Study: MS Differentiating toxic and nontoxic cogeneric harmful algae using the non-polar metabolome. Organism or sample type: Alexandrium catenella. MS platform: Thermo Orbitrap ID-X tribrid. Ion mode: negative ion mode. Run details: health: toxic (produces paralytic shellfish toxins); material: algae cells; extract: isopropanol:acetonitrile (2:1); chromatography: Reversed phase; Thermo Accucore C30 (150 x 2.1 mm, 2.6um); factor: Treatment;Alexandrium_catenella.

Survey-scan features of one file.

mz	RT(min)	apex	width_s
285.117	1.02	9.9e4	7
1106.680	1.02	9.5e4	4
529.155	1.02	9.3e4	10
1067.703	1.02	4.3e5	11
1103.680	1.02	2.0e5	4
701.174	1.03	1.1e5	7
622.359	1.04	1.9e5	15
1273.790	1.04	1.5e5	10
1227.785	1.04	1.2e5	10
1080.751	1.04	1.1e5	12
303.160	1.04	9.6e4	13
374.245	1.05	1.3e5	8
638.354	1.05	1.2e5	17
297.125	1.06	2.0e5	8
309.171	1.06	1.6e5	16
351.181	1.06	1.1e5	11
1243.779	1.06	1.1e5	11
373.202	1.06	1.0e5	12
488.239	1.07	1.4e5	8
420.251	1.08	2.6e5	8
387.286	1.09	9.6e4	7
212.911	1.10	1.0e5	14
395.244	1.10	8.4e4	8
407.169	1.11	1.8e5	7
755.329	1.11	1.5e5	21
236.106	1.11	1.2e5	8
576.035	1.11	8.5e4	14
295.137	1.12	1.0e5	9
194.989	1.12	9.4e4	20
173.436	1.12	8.4e4	7
550.136	1.14	3.1e5	12
195.139	1.14	1.5e5	8
239.129	1.15	2.9e5	8
468.971	1.15	1.5e5	8
200.859	1.15	1.2e5	13
283.138	1.15	1.1e5	10
555.169	1.15	9.4e4	7
335.223	1.15	8.3e4	7
454.245	1.15	8.2e4	10
708.309	1.16	2.7e5	9
441.192	1.16	1.6e5	6
275.166	1.16	8.8e4	11
661.396	1.16	8.4e4	12
574.038	1.17	9.4e4	16
525.239	1.18	1.7e5	7
499.172	1.19	1.7e5	8
242.083	1.19	1.6e5	8
1097.713	1.21	4.6e5	6
1051.707	1.21	2.1e5	7
672.332	1.21	1.3e5	8
421.155	1.21	1.2e5	9
785.309	1.21	1.1e5	9
459.203	1.21	1.0e5	10
785.321	1.22	2.9e5	9
831.312	1.22	2.0e5	9
699.158	1.22	1.7e5	15
847.292	1.22	1.3e5	9
194.082	1.22	1.3e5	7
289.181	1.22	1.0e5	11
590.250	1.23	2.4e5	6
249.150	1.23	2.3e5	9
709.302	1.23	2.2e5	9
263.166	1.23	2.1e5	9
421.223	1.23	1.0e5	7
173.435	1.23	9.5e4	10
1389.670	1.23	8.3e4	7
671.328	1.24	2.9e5	9
360.275	1.24	1.6e5	8
395.199	1.24	1.1e5	6
969.489	1.25	1.1e5	6
1391.686	1.26	2.4e5	4
787.325	1.26	1.4e5	8
392.161	1.26	1.2e5	5
832.315	1.26	9.2e4	9
673.344	1.27	3.7e5	4
309.153	1.27	2.2e5	16
313.239	1.27	1.6e5	13
723.375	1.27	1.3e5	14
1117.712	1.27	1.0e5	6
723.360	1.27	8.7e4	7
293.140	1.27	1.4e5	8
359.222	1.27	1.1e5	10
357.207	1.28	8.5e4	21
1063.752	1.29	1.0e5	14
518.968	1.30	1.7e5	8
379.195	1.30	1.1e5	9
509.332	1.30	1.0e5	10
504.319	1.30	8.9e4	7
557.263	1.30	8.7e4	10
971.505	1.31	2.9e5	6
551.255	1.31	2.1e5	9
1393.701	1.31	1.7e5	7
833.328	1.32	3.3e5	8
736.340	1.32	1.0e5	8
787.337	1.33	5.1e5	8
673.344	1.33	5.1e5	6
849.308	1.33	1.4e5	9
311.223	1.33	9.0e4	17
775.431	1.34	1.9e5	4
972.508	1.34	1.4e5	7
